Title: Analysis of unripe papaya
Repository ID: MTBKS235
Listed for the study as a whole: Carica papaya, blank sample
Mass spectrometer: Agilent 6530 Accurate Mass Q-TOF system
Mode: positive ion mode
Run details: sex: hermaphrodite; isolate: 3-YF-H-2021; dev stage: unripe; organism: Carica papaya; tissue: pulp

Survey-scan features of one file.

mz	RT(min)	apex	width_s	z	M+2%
223.988	26.37	2.0e3	21	-	-
168.049	26.38	2.4e3	21	-	-
84.960	26.40	2.6e3	41	-	-
112.006	26.41	1.8e3	24	-	-
228.266	26.41	2.9e3	6	-	-
270.166	26.44	1.3e3	2	-	-
164.078	26.45	1.2e3	5	-	-
205.137	26.45	1.3e3	6	-	-
371.325	26.45	2.7e3	5	1	-
182.969	26.48	1.2e3	7	-	-
115.076	26.50	1.4e3	3	-	-
418.219	26.57	2.2e3	3	1	-
425.133	26.57	2.8e3	5	1	-
242.282	26.57	1.2e3	4	-	-
117.090	26.58	1.2e3	14	-	-
409.159	26.58	3.5e3	5	1	-
171.147	26.58	1.5e3	31	-	-
59.052	26.63	1.3e3	9	-	-
230.245	26.67	1.7e3	9	-	-
97.969	26.68	1.2e3	11	-	-
330.263	26.69	1.7e3	4	-	-
143.000	26.70	1.9e3	33	-	-
228.192	26.70	1.6e3	2	-	-
240.130	26.70	1.5e3	9	-	-
59.050	26.81	1.4e3	14	-	-
240.130	26.82	1.2e3	3	-	-
114.091	26.83	1.5e3	33	-	-
230.246	26.83	1.5e3	14	-	-
171.149	26.85	1.2e3	2	-	-
121.051	26.85	3.9e3	2	-	-
228.195	26.85	1.8e3	14	-	-
415.041	26.85	1.2e3	2	-	-
142.998	26.92	1.6e3	4	-	-
518.323	26.92	1.5e3	5	-	-
84.960	26.95	2.4e3	60	-	-
178.059	26.97	1.6e3	3	-	-
418.226	26.97	1.5e3	3	-	-
59.052	26.97	1.2e3	3	-	-
228.197	26.99	1.5e3	7	-	-
418.222	27.01	2.0e3	3	-	-
171.146	27.01	1.2e3	4	-	-
409.162	27.02	1.4e3	12	-	-
404.204	27.02	1.9e3	6	-	-
168.050	27.03	2.8e3	37	-	-
112.006	27.04	1.9e3	49	-	-
59.050	27.04	1.3e3	5	-	-
230.247	27.04	1.2e3	4	-	-
425.132	27.05	1.9e3	3	-	-
171.149	27.09	1.4e3	3	-	-
240.130	27.09	1.2e3	7	-	-
261.108	27.09	3.4e3	64	-	-
249.187	27.11	1.5e3	3	-	-
388.180	27.13	1.5e3	6	-	-
228.194	27.14	1.6e3	11	-	-
230.247	27.15	1.4e3	8	-	-
223.987	27.16	1.5e3	25	-	-
640.342	27.16	2.8e3	12	-	-
252.995	27.19	1.6e3	7	-	-
258.277	27.20	2.6e3	5	-	-
328.010	27.20	1.4e3	9	-	-
555.289	27.21	1.7e3	5	1	-
250.998	27.22	2.4e3	6	-	-
97.968	27.24	1.2e3	13	-	-
171.147	27.31	1.6e3	25	-	-
230.245	27.34	1.3e3	7	-	-
240.130	27.34	1.2e3	7	-	-
228.194	27.38	1.5e3	16	-	-
168.049	27.43	2.6e3	96	-	-
128.022	27.46	1.3e3	8	-	-
143.000	27.47	1.8e3	42	-	-
59.051	27.47	1.5e3	6	-	-
329.003	27.48	1.4e3	6	-	-
252.122	27.52	1.3e3	6	-	-
112.006	27.53	1.6e3	26	-	-
393.283	27.54	2.2e3	5	-	-
182.965	27.55	1.2e3	4	-	-
228.194	27.56	1.7e3	12	-	-
256.225	27.58	1.8e3	11	-	-
223.989	27.58	1.3e3	3	-	-
236.220	27.62	3.7e3	5	-	-
220.198	27.65	1.6e3	6	-	-
143.000	27.65	1.6e3	22	-	-
267.121	27.69	1.2e3	3	-	-
111.010	27.71	1.9e3	102	-	-
223.988	27.71	1.4e3	10	-	-
228.193	27.73	1.3e3	3	-	-
696.413	27.74	1.3e3	5	1	-
453.164	27.75	1.6e3	5	1	-
473.261	27.75	2.6e3	5	1	-
437.193	27.75	1.3e3	3	-	-
119.085	27.76	1.2e3	5	-	-
316.279	27.79	1.2e3	4	-	-
616.341	27.85	1.9e3	7	-	-
112.007	27.91	1.6e3	2	-	-
237.182	27.93	1.6e3	5	-	-
223.988	27.95	1.4e3	15	-	-
237.181	27.96	1.3e3	3	-	-
285.154	27.97	3.2e3	5	-	-
387.178	27.99	1.6e3	5	-	-
117.091	28.00	1.6e3	8	-	-
199.167	28.00	3.7e3	7	1	-
69.070	28.00	1.9e3	5	-	-
478.289	28.00	1.5e3	6	-	-
194.116	28.06	1.9e3	5	-	-
143.000	28.07	1.4e3	8	-	-
240.130	28.11	1.4e3	14	-	-
588.311	28.11	1.8e3	6	-	-
228.193	28.12	1.7e3	16	-	-
261.107	28.13	2.1e3	2	-	-
114.091	28.14	1.9e3	33	-	-
112.006	28.14	1.7e3	5	-	-
172.096	28.15	1.3e3	21	-	-
228.194	28.17	1.6e3	9	-	-
112.006	28.23	1.5e3	6	-	-
223.987	28.28	1.4e3	19	-	-
143.000	28.30	1.6e3	13	-	-
228.196	28.38	1.4e3	2	-	-
111.010	28.41	1.6e3	45	-	-
223.985	28.41	1.4e3	4	-	-
143.000	28.41	1.2e3	7	-	-
261.108	28.41	3.2e3	69	-	-
223.987	28.42	1.4e3	18	-	-
270.168	28.42	1.2e3	9	-	-
453.165	28.45	1.3e3	4	-	-
473.261	28.46	1.4e3	5	-	-
205.146	28.48	1.2e3	5	-	-
496.336	28.49	3.7e3	5	1	-
258.277	28.53	2.5e3	6	-	-
117.091	28.54	1.3e3	16	-	-
228.193	28.59	2.0e3	18	-	-
217.178	28.61	3.4e3	5	1	-
301.131	28.62	1.3e3	6	-	-
69.070	28.63	3.8e3	6	-	-
112.119	28.63	2.1e3	5	-	-
758.563	28.64	1.8e3	20	-	-
129.126	28.64	1.8e3	8	-	-
240.131	28.75	1.3e3	6	-	-
237.110	28.76	1.6e3	6	-	-
163.037	28.78	1.5e3	4	-	-
143.000	28.80	1.3e3	7	-	-
454.292	28.80	1.2e3	5	-	-
353.266	28.86	1.8e3	3	-	-
112.006	28.87	1.4e3	43	-	-
111.010	28.88	1.7e3	47	-	-
532.345	28.88	3.2e3	5	-	-
537.301	28.88	2.9e3	5	1	-
553.272	28.90	1.2e3	6	-	-
399.356	28.90	1.5e3	4	-	-
172.099	28.93	1.4e3	11	-	-
189.112	28.93	1.4e3	2	-	-
171.100	28.94	3.8e3	5	-	-
171.147	28.94	2.0e3	35	-	-
111.043	28.94	2.0e3	5	-	-
189.110	28.94	1.7e3	4	-	-
129.053	28.95	2.5e3	7	-	-
225.088	28.96	1.4e3	2	-	-
225.091	28.97	1.6e3	6	-	-
111.040	28.97	1.4e3	4	-	-
59.052	28.97	1.2e3	15	-	-
143.000	28.98	1.4e3	44	-	-
302.235	29.00	1.3e3	3	-	-
228.193	29.02	1.3e3	5	-	-
215.162	29.03	1.3e3	1	-	-
168.049	29.04	2.0e3	9	-	-
59.055	29.09	1.3e3	2	-	-
306.304	29.12	1.4e3	6	-	-
302.232	29.13	1.6e3	10	-	-
302.228	29.18	1.3e3	1	1	-
281.049	29.22	1.4e3	6	-	-
224.062	29.22	1.2e3	3	-	-
315.092	29.23	2.3e3	6	-	-
302.232	29.23	1.6e3	10	-	-
237.183	29.24	1.6e3	9	-	-
223.988	29.24	1.3e3	25	-	-
332.119	29.24	2.7e3	6	1	17
172.097	29.25	1.3e3	5	-	-
298.081	29.25	1.5e3	7	-	-
224.064	29.26	1.2e3	3	-	-
522.355	29.26	2.7e3	5	-	-
559.392	29.26	1.6e3	7	1	-
107.070	29.26	1.2e3	32	-	-
414.226	29.28	1.5e3	3	-	-
414.232	29.29	1.2e3	3	-	-
261.110	29.30	2.9e3	6	-	-
228.195	29.34	1.6e3	21	-	-
537.378	29.36	3.5e3	7	1	-
221.118	29.38	3.7e3	7	-	-
261.108	29.38	2.6e3	1	-	-
199.167	29.40	2.0e3	6	-	-
121.051	29.40	1.5e3	1	-	-
758.566	29.41	1.9e3	46	-	-
125.986	29.41	1.9e3	39	-	-
493.356	29.41	1.5e3	2	-	-
127.022	29.43	2.6e3	2	-	-
515.868	29.43	3.2e3	7	2	-
200.200	29.46	3.5e3	5	-	-
172.101	29.46	1.5e3	5	-	-
758.564	29.47	1.7e3	3	-	-
419.313	29.48	1.6e3	62	-	-
280.261	29.49	2.0e3	3	-	-
286.308	29.50	1.3e3	6	-	-
112.005	29.50	1.2e3	3	-	-
435.254	29.53	2.7e3	2	1	-
253.181	29.54	1.9e3	4	-	-
471.845	29.54	2.7e3	2	-	-
141.960	29.55	1.7e3	5	-	-
253.179	29.55	2.2e3	3	-	-
759.568	29.55	1.4e3	15	1	-
172.100	29.55	1.2e3	3	-	-
435.248	29.56	2.7e3	9	1	-
417.239	29.56	2.4e3	12	-	-
515.362	29.57	1.5e3	8	2	-
458.309	29.58	1.5e3	6	1	-
228.195	29.58	1.8e3	22	-	-
304.298	29.60	1.7e3	9	-	-
223.987	29.60	1.3e3	7	-	-
172.098	29.63	1.5e3	6	-	-
472.340	29.63	2.1e3	7	-	-
280.261	29.64	2.1e3	6	-	-
320.243	29.65	1.3e3	3	-	-
111.116	29.65	1.3e3	13	-	-
320.240	29.67	1.4e3	4	-	-
112.007	29.67	1.3e3	25	-	-
199.168	29.69	1.9e3	31	-	-
450.331	29.70	2.9e3	7	-	-
172.093	29.70	1.3e3	2	-	-
240.131	29.71	1.3e3	9	-	-
440.812	29.72	1.2e3	6	2	-
111.009	29.73	1.3e3	10	-	-
261.109	29.73	2.7e3	21	-	-
236.219	29.73	2.2e3	4	-	-
117.091	29.73	1.3e3	26	-	-
219.194	29.74	3.8e3	6	-	-
236.221	29.74	2.2e3	7	-	-
304.301	29.76	1.4e3	1	-	-
270.171	29.76	1.4e3	2	-	-
405.299	29.77	1.4e3	3	-	-
151.034	29.78	3.5e3	59	-	-
415.043	29.78	1.5e3	2	-	-
418.801	29.80	1.8e3	5	-	-
197.096	29.80	1.6e3	5	-	-
836.594	29.80	2.0e3	6	1	-
284.185	29.81	2.4e3	7	-	-
149.059	29.81	3.4e3	6	-	-
304.299	29.82	1.8e3	5	-	-
923.009	29.82	1.7e3	1	-	-
219.192	29.82	1.5e3	2	-	-
199.171	29.85	1.3e3	1	-	-
406.306	29.85	1.5e3	3	-	-
471.337	29.85	1.9e3	13	-	-
320.244	29.85	1.4e3	6	-	-
320.239	29.87	1.3e3	2	-	-
396.785	29.87	2.2e3	6	-	-
449.824	29.87	1.4e3	8	-	-
199.166	29.88	1.3e3	3	-	-
406.301	29.90	2.2e3	5	-	-
172.095	29.91	1.5e3	7	-	-
141.958	29.91	1.8e3	47	-	-
304.297	29.92	1.4e3	54	-	-
749.541	29.97	3.1e3	7	-	-
383.285	29.99	3.4e3	6	2	-
107.070	29.99	1.5e3	22	-	-
270.167	29.99	1.3e3	2	-	-
149.022	29.99	1.3e3	3	-	-
458.309	30.00	1.4e3	11	-	-
437.370	30.01	1.3e3	6	-	-
168.049	30.03	1.8e3	40	-	-
419.312	30.05	2.3e3	27	-	-
237.180	30.05	1.3e3	1	-	-
293.209	30.05	1.5e3	7	-	-
172.096	30.07	1.4e3	18	-	-
270.167	30.07	1.3e3	2	-	-
425.207	30.09	1.3e3	5	-	-
355.226	30.09	1.7e3	5	-	-
419.305	30.10	2.8e3	5	-	-
228.192	30.12	1.7e3	4	-	-
229.142	30.14	3.5e3	6	1	-
449.322	30.14	1.5e3	7	-	-
141.956	30.17	1.5e3	3	-	-
386.195	30.19	1.2e3	4	-	-
117.091	30.21	1.2e3	8	-	-
199.169	30.27	1.4e3	6	-	-
356.346	30.29	1.4e3	3	-	-
270.168	30.30	1.4e3	8	-	-
356.350	30.31	1.2e3	9	-	-
228.195	30.33	2.0e3	19	-	-
172.100	30.34	1.4e3	2	-	-
267.172	30.34	2.8e3	2	-	-
267.170	30.35	3.1e3	3	-	-
458.306	30.37	1.6e3	7	1	-
427.313	30.39	1.7e3	21	-	-
279.226	30.39	1.4e3	4	-	-
267.174	30.41	1.7e3	3	-	-
107.071	30.41	1.3e3	8	-	-
208.175	30.42	1.2e3	6	-	-
172.097	30.43	1.4e3	1	-	-
529.402	30.44	1.2e3	2	-	-
59.052	30.46	1.3e3	11	-	-
227.216	30.47	2.0e3	6	-	-
296.256	30.48	1.4e3	6	-	-
172.097	30.53	1.7e3	12	-	-
660.481	30.54	1.3e3	3	-	-
280.233	30.56	1.4e3	5	-	-
240.130	30.57	1.5e3	11	-	-
316.279	30.58	1.5e3	2	-	-
316.283	30.58	1.8e3	5	-	-
529.403	30.59	1.6e3	1	-	-
107.070	30.59	1.5e3	6	-	-
463.340	30.59	1.2e3	17	-	-
485.382	30.61	3.7e3	7	-	-
441.335	30.61	1.2e3	2	-	-
168.049	30.63	1.4e3	12	-	-
405.300	30.64	1.4e3	7	-	-
207.171	30.64	1.3e3	3	-	-
427.309	30.65	1.4e3	5	2	-
369.203	30.66	1.2e3	4	-	-
441.349	30.69	2.6e3	3	-	-
168.048	30.69	1.4e3	18	-	-
449.328	30.69	1.2e3	3	-	-
107.069	30.70	1.4e3	18	-	-
441.354	30.71	3.7e3	6	1	-
230.245	30.74	1.2e3	10	-	-
337.215	30.75	2.1e3	5	1	-
270.169	30.75	1.5e3	25	-	-
172.096	30.75	1.4e3	13	-	-
219.174	30.75	1.3e3	8	-	-
226.215	30.75	1.2e3	2	-	-
207.172	30.76	1.5e3	2	-	-
405.296	30.76	1.3e3	7	-	-
207.169	30.77	1.5e3	11	-	-
226.214	30.80	2.3e3	6	-	-
441.345	30.80	1.9e3	5	-	-
125.986	30.80	1.3e3	9	-	-
427.308	30.81	1.2e3	4	-	-
172.096	30.82	1.7e3	8	-	-
379.302	30.82	1.4e3	7	1	-
328.079	30.82	2.2e3	5	-	-
358.116	30.83	2.0e3	5	-	-
759.567	30.84	1.8e3	66	1	-
441.337	30.87	1.3e3	1	-	-
428.370	30.88	2.0e3	5	-	-
270.169	30.89	1.3e3	6	-	-
228.194	30.89	2.2e3	18	-	-
258.240	30.90	1.4e3	11	-	-
784.578	30.92	1.3e3	9	-	-
335.276	30.92	3.6e3	7	1	-
372.344	30.92	3.4e3	6	-	-
420.315	30.92	1.4e3	14	-	-
309.280	30.95	1.5e3	7	-	-
405.295	30.97	1.4e3	7	-	-
172.096	30.98	1.6e3	20	-	-
205.139	30.98	1.3e3	3	-	-
228.195	30.98	1.5e3	2	-	-
130.049	30.99	1.3e3	6	-	-
427.312	31.00	1.4e3	10	-	-
477.298	31.02	1.3e3	3	-	-
261.205	31.02	1.2e3	6	-	-
107.071	31.03	1.6e3	11	-	-
465.278	31.03	3.2e3	6	-	-
264.251	31.03	3.2e3	6	-	-
481.253	31.04	2.1e3	5	-	-
171.147	31.06	2.2e3	33	-	-
270.167	31.07	1.3e3	5	-	-
205.142	31.07	1.3e3	21	-	-
193.151	31.08	1.4e3	5	-	-
172.099	31.11	1.4e3	4	-	-
155.068	31.12	1.5e3	6	-	-
440.355	31.12	1.4e3	8	-	-
493.348	31.12	2.8e3	3	-	-
327.076	31.12	1.3e3	4	-	-
455.331	31.13	1.7e3	2	-	-
457.273	31.13	2.5e3	6	1	-
493.345	31.14	3.5e3	6	1	-
157.082	31.14	1.2e3	6	-	-
466.334	31.14	3.6e3	6	1	-
333.332	31.14	3.3e3	5	-	-
473.248	31.14	1.7e3	4	-	-
317.194	31.17	2.2e3	5	-	-
257.189	31.17	1.3e3	11	-	-
270.170	31.18	1.3e3	11	-	-
235.167	31.19	2.6e3	5	-	-
207.168	31.20	1.2e3	6	-	-
172.098	31.20	1.5e3	3	-	-
118.086	31.20	1.2e3	5	-	-
277.213	31.22	1.9e3	5	-	-
249.186	31.22	1.7e3	6	-	-
296.228	31.22	1.6e3	5	-	-
270.166	31.22	1.4e3	2	-	-
396.329	31.25	1.5e3	20	-	-
130.049	31.26	1.3e3	10	-	-
270.170	31.28	1.4e3	4	-	-
240.132	31.28	1.3e3	5	-	-
59.055	31.31	1.3e3	11	-	-
127.023	31.34	1.4e3	13	-	-
784.578	31.34	1.5e3	15	-	-
366.318	31.37	1.3e3	9	-	-
270.168	31.37	1.4e3	8	-	-
240.129	31.39	1.2e3	12	-	-
330.262	31.41	1.7e3	8	-	-
130.050	31.41	1.3e3	5	-	-
